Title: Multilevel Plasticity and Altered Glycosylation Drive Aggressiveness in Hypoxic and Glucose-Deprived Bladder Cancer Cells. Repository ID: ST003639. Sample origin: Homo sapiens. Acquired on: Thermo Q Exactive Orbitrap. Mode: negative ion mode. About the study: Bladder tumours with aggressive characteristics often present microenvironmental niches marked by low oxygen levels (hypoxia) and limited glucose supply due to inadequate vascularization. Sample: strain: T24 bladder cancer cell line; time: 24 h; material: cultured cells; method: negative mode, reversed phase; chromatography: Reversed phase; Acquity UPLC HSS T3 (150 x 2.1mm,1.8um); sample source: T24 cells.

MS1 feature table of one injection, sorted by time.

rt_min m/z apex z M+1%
12.12 533.2901 5.2e4 - -
12.12 150.0302 4.5e4 - -
12.15 128.9961 1.6e5 - -
12.15 112.9541 1.6e5 - -
12.15 365.3436 9.8e4 - -
12.15 174.0016 6.0e4 - -
12.15 182.9967 4.9e4 - -
12.15 367.2171 4.8e4 - -
12.15 146.9713 4.6e4 - -
12.15 111.0191 4.2e4 - -
12.17 393.3753 3.0e5 1 29
12.17 146.0052 7.9e4 - -
12.17 256.2370 6.6e4 - -
12.17 366.9858 6.0e4 - -
12.17 486.2862 5.6e4 - -
12.17 134.8898 4.6e4 - -
12.17 183.0422 4.5e4 - -
12.19 125.8993 2.6e5 - -
12.19 307.1959 7.1e4 - -
12.19 158.9905 6.3e4 - -
12.19 218.9063 4.9e4 - -
12.21 197.0042 2.0e5 - -
12.21 529.3067 6.7e4 - -
12.21 143.9066 5.2e4 - -
12.23 129.9750 1.3e5 - -
12.25 388.2541 5.6e5 1 22
12.25 248.0158 6.6e4 - -
12.25 172.0025 5.8e4 - -
12.25 146.9592 5.7e4 - -
12.25 182.9799 5.0e4 - -
12.25 219.9841 4.5e4 - -
12.28 653.3040 1.8e5 - -
12.28 303.2009 5.4e4 - -
12.28 230.1402 5.1e4 - -
12.28 229.9697 4.7e4 - -
12.28 84.0080 4.5e4 - -
12.28 150.0416 4.5e4 - -
12.30 750.5325 6.1e4 - -
12.30 523.6921 5.2e4 - -
12.32 483.2745 2.5e5 1 26
12.32 619.2912 1.3e5 1 47
12.32 116.9332 7.0e4 - -
12.32 862.5575 5.5e4 - -
12.32 116.8940 5.0e4 - -
12.32 90.0267 4.9e4 - -
12.34 200.0618 8.4e4 - -
12.34 152.9858 8.3e4 - -
12.34 621.3072 7.1e4 - -
12.34 161.0577 6.7e4 - -
12.36 368.2430 5.7e5 1 16
12.36 329.2707 5.2e5 1 19
12.36 567.5377 3.6e5 - -
12.36 379.2534 3.5e5 1 20
12.36 459.3284 2.9e5 - -
12.36 127.9147 2.9e5 - -
12.36 138.9700 2.1e5 - -
12.36 351.2529 2.0e5 - -
12.36 319.2417 1.4e5 - -
12.36 467.2616 1.4e5 - -
12.36 420.3359 1.1e5 - -
12.36 254.0656 9.8e4 - -
12.36 146.0163 8.5e4 - -
12.36 143.9065 8.2e4 - -
12.36 128.9127 7.8e4 - -
12.36 194.8557 7.4e4 - -
12.36 146.0055 7.3e4 - -
12.36 341.2233 6.6e4 - -
12.36 146.9713 6.3e4 - -
12.36 116.9320 5.4e4 - -
12.36 112.9888 4.8e4 - -
12.36 118.0194 4.5e4 - -
12.36 146.9177 4.4e4 - -
12.39 235.9886 2.6e5 - -
12.39 174.0363 2.4e5 - -
12.39 194.9058 8.1e4 - -
12.39 199.0137 7.5e4 - -
12.39 505.3340 7.0e4 - -
12.39 154.9650 7.0e4 - -
12.39 208.9843 6.3e4 - -
12.39 146.9604 5.0e4 - -
12.39 199.1703 4.3e4 - -
12.41 429.3346 1.3e5 - -
12.41 402.3156 8.3e4 - -
12.41 262.0101 6.7e4 - -
12.43 412.3446 1.7e5 - -
12.45 144.9228 3.1e5 - -
12.45 98.9549 6.3e4 - -
12.45 358.9742 6.1e4 - -
12.45 196.8531 5.2e4 - -
12.47 116.9614 4.8e4 - -
12.50 749.5324 5.5e4 - -
12.50 598.3099 5.0e4 - -
12.50 494.1924 5.0e4 - -
12.50 742.5410 4.9e4 - -
12.52 479.1998 6.7e4 - -
12.52 420.2442 5.4e4 - -
12.52 745.5070 5.3e4 - -
12.54 143.9466 9.3e4 - -
12.54 491.3430 6.9e4 - -
12.54 152.0346 5.0e4 - -
